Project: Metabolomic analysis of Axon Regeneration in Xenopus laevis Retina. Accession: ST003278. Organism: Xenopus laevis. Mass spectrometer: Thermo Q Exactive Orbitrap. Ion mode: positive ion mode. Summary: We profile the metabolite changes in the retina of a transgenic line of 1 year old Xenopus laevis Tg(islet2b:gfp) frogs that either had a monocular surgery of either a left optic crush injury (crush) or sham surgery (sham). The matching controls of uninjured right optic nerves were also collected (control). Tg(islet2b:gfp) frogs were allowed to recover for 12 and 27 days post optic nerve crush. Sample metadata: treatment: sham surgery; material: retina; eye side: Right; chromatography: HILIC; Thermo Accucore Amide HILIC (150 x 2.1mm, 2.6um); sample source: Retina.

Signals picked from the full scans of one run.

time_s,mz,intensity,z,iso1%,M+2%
137,144.9818,2.1e5,-,-,-
137,597.3380,2.1e5,1,28,-
137,409.1821,1.9e5,-,-,-
137,296.2937,1.9e5,1,26,-
137,553.3119,1.8e5,1,33,-
137,321.1300,1.8e5,-,-,-
137,195.1222,1.7e5,-,-,-
137,233.0779,1.6e5,-,-,-
137,587.2730,1.6e5,1,30,32
137,173.0781,1.6e5,-,-,-
137,342.3355,1.6e5,-,-,-
137,277.1041,1.5e5,-,-,-
138,79.9902,1.6e6,-,-,-
138,360.3612,1.5e6,1,27,4
138,388.2527,1.5e6,1,18,-
138,344.2267,1.5e6,1,14,-
138,105.1105,1.4e6,1,3,-
138,300.2007,1.2e6,1,13,-
138,318.2912,1.2e6,1,21,37
138,432.2789,1.1e6,1,20,-
138,233.2005,1.1e6,1,19,-
138,125.1072,1.0e6,1,8,-
138,300.3251,1.0e6,1,23,-
138,324.1501,9.4e5,1,17,-
138,305.1560,8.5e5,1,13,-
138,353.1441,8.3e5,1,28,-
138,488.3566,8.2e5,-,-,-
138,139.1226,7.9e5,1,9,-
138,476.3050,6.9e5,1,24,-
138,263.0881,6.8e5,1,24,3
138,87.1002,6.6e5,-,-,-
138,256.1746,6.6e5,1,10,-
138,346.3093,5.9e5,1,16,-
138,196.2054,5.6e5,1,13,-
138,69.0453,5.4e5,-,-,-
138,100.1123,5.1e5,1,7,-
138,228.2679,5.1e5,1,18,-
138,349.1821,4.8e5,1,15,-
138,393.2080,4.8e5,1,15,-
138,182.1899,4.7e5,-,-,-
138,141.1382,4.7e5,1,8,-
138,328.2319,4.7e5,1,19,-
138,326.3770,4.6e5,1,29,-
138,111.0917,4.6e5,-,-,-
138,95.0606,4.1e5,-,-,-
138,81.0452,4.1e5,-,-,-
138,123.0790,4.0e5,-,-,-
138,240.1798,3.9e5,1,17,-
138,444.3305,3.9e5,1,28,-
138,130.1588,3.8e5,-,-,-
138,533.3860,3.7e5,1,16,-
138,308.2421,3.6e5,1,15,-
138,478.2915,3.5e5,1,21,-
138,368.4239,3.3e5,1,21,-
138,372.2579,3.2e5,-,-,-
138,212.1486,3.0e5,-,-,-
138,568.3405,3.0e5,-,-,-
138,277.1132,3.0e5,1,17,-
138,437.2343,3.0e5,-,-,-
138,313.3202,3.0e5,1,16,-
138,313.1975,2.8e5,1,15,-
138,106.0458,2.7e5,-,-,-
138,208.1174,2.7e5,-,-,-
138,472.3619,2.7e5,1,29,-
138,318.2781,2.6e5,1,26,-
138,665.4643,2.6e5,1,28,-
138,699.4253,2.5e5,-,-,-
138,366.2910,2.5e5,1,23,27
138,314.3043,2.5e5,1,19,-
138,493.3119,2.4e5,-,-,-
138,270.2783,2.4e5,-,-,-
138,296.2423,2.4e5,-,-,-
138,285.3271,2.3e5,1,14,-
138,365.1561,2.3e5,-,-,-
138,242.2835,2.3e5,-,-,-
138,416.2840,2.2e5,-,-,-
138,285.2892,2.2e5,-,-,-
138,331.2079,2.2e5,-,-,-
138,336.2732,2.2e5,-,-,-
138,527.2729,2.1e5,-,-,-
138,516.3878,2.0e5,1,32,-
138,153.1382,2.0e5,-,-,-
138,524.3146,2.0e5,1,32,-
138,523.3210,1.9e5,-,-,-
138,449.2859,1.9e5,-,-,-
138,481.2603,1.9e5,-,-,-
138,114.1277,1.9e5,-,-,-
138,338.2597,1.9e5,1,29,39
138,97.0763,1.8e5,-,-,-
138,564.3571,1.8e5,-,-,-
138,312.2886,1.8e5,-,-,-
138,268.2109,1.8e5,-,-,-
138,786.4741,1.8e5,1,35,-
138,371.0910,1.7e5,-,-,-
138,348.3249,1.7e5,-,-,-
138,453.2082,1.7e5,-,-,-
138,506.3228,1.7e5,-,-,-
138,195.1487,1.6e5,-,-,-
138,121.0162,1.6e5,-,-,-
138,641.3642,1.6e5,-,-,-
138,250.2005,1.6e5,-,-,-
138,462.2966,1.6e5,-,-,-
138,312.3614,1.6e5,-,-,-
138,625.3905,1.6e5,-,-,-
138,270.3145,1.5e5,1,20,-
138,271.2736,1.5e5,1,15,-
147,228.2681,1.9e6,-,-,-
147,155.1442,1.6e6,-,-,-
147,144.9819,1.4e6,-,-,-
147,116.1071,1.3e6,-,-,-
147,215.1250,1.3e6,-,-,-
147,119.1179,1.2e6,-,-,-
147,284.3385,1.1e6,-,-,-
147,331.2081,9.8e5,-,-,-
147,132.0030,9.2e5,-,-,-
147,321.1302,8.9e5,-,-,-
147,153.1383,8.6e5,-,-,-
147,90.9770,8.3e5,-,-,-
147,195.1223,8.2e5,-,-,-
147,127.1229,7.7e5,-,-,-
147,160.1329,7.6e5,-,-,-
147,277.1042,7.3e5,-,-,-
147,233.0780,7.2e5,-,-,-
147,104.1090,7.0e5,-,-,-
147,104.9925,6.9e5,-,-,-
147,126.1276,6.9e5,-,-,-
147,195.1488,6.8e5,-,-,-
147,587.2732,6.6e5,-,-,-
147,251.1847,6.6e5,-,-,-
147,173.0781,5.9e5,-,-,-
147,146.9800,5.6e5,-,-,-
147,255.1559,5.4e5,-,-,-
147,121.9744,5.2e5,-,-,-
147,158.1536,4.8e5,-,-,-
147,172.1692,4.8e5,-,-,-
147,91.0545,4.7e5,-,-,-
147,129.1385,4.6e5,-,-,-
147,148.0964,4.2e5,-,-,-
147,312.3615,4.2e5,-,-,-
147,172.9794,4.0e5,-,-,-
147,122.0964,3.9e5,-,-,-
147,228.2317,3.9e5,-,-,-
147,338.1486,3.9e5,-,-,-
147,330.3145,3.8e5,-,-,-
147,306.1595,3.5e5,-,-,-
147,141.1019,3.4e5,-,-,-
147,108.0809,3.4e5,-,-,-
147,150.1274,3.3e5,-,-,-
147,174.1485,3.2e5,-,-,-
147,340.3200,3.1e5,-,-,-
147,240.9664,3.1e5,-,-,-
147,140.0679,3.0e5,-,-,-
147,74.0980,3.0e5,-,-,-
147,272.2940,3.0e5,-,-,-
147,188.1640,2.9e5,-,-,-
147,202.1797,2.9e5,-,-,-
147,136.1118,2.8e5,-,-,-
147,106.0653,2.8e5,-,-,-
147,499.2208,2.8e5,-,-,-
147,233.1741,2.7e5,-,-,-
147,193.1808,2.5e5,-,-,-
147,116.1434,2.5e5,-,-,-
147,277.0771,2.5e5,-,-,-
147,165.1383,2.5e5,-,-,-
147,280.2991,2.5e5,-,-,-
147,117.1019,2.5e5,-,-,-
147,156.0417,2.4e5,-,-,-
147,159.1125,2.3e5,-,-,-
147,155.1539,2.3e5,-,-,-
147,410.1854,2.3e5,-,-,-
147,214.2160,2.2e5,-,-,-
147,278.1166,2.2e5,-,-,-
147,176.1430,2.1e5,-,-,-
147,128.1432,2.0e5,-,-,-
147,130.1224,2.0e5,-,-,-
147,174.1848,1.9e5,-,-,-
147,242.2469,1.9e5,-,-,-
147,285.3273,1.8e5,-,-,-
147,130.0860,1.8e5,-,-,-
147,276.2679,1.7e5,-,-,-
147,162.1273,1.7e5,-,-,-
147,286.3094,1.7e5,-,-,-
147,138.0911,1.7e5,-,-,-
147,314.2007,1.5e5,-,-,-
148,105.1042,3.3e5,-,-,-
148,439.2207,2.1e5,-,-,-
150,432.2788,1.9e6,1,22,-
150,488.3564,1.7e6,1,27,-
150,566.3435,1.7e6,1,28,24
150,620.4347,1.7e6,1,32,8
150,100.1122,1.6e6,1,7,-
150,69.0453,1.6e6,-,-,-
150,610.3696,1.6e6,1,36,31
150,328.2317,1.6e6,1,13,-
150,326.3769,1.5e6,1,16,-
150,141.1382,1.5e6,-,-,-
150,318.2780,1.3e6,1,19,-
150,349.1820,1.3e6,1,11,-
150,102.1279,1.3e6,1,4,-
150,476.3049,1.2e6,1,22,-
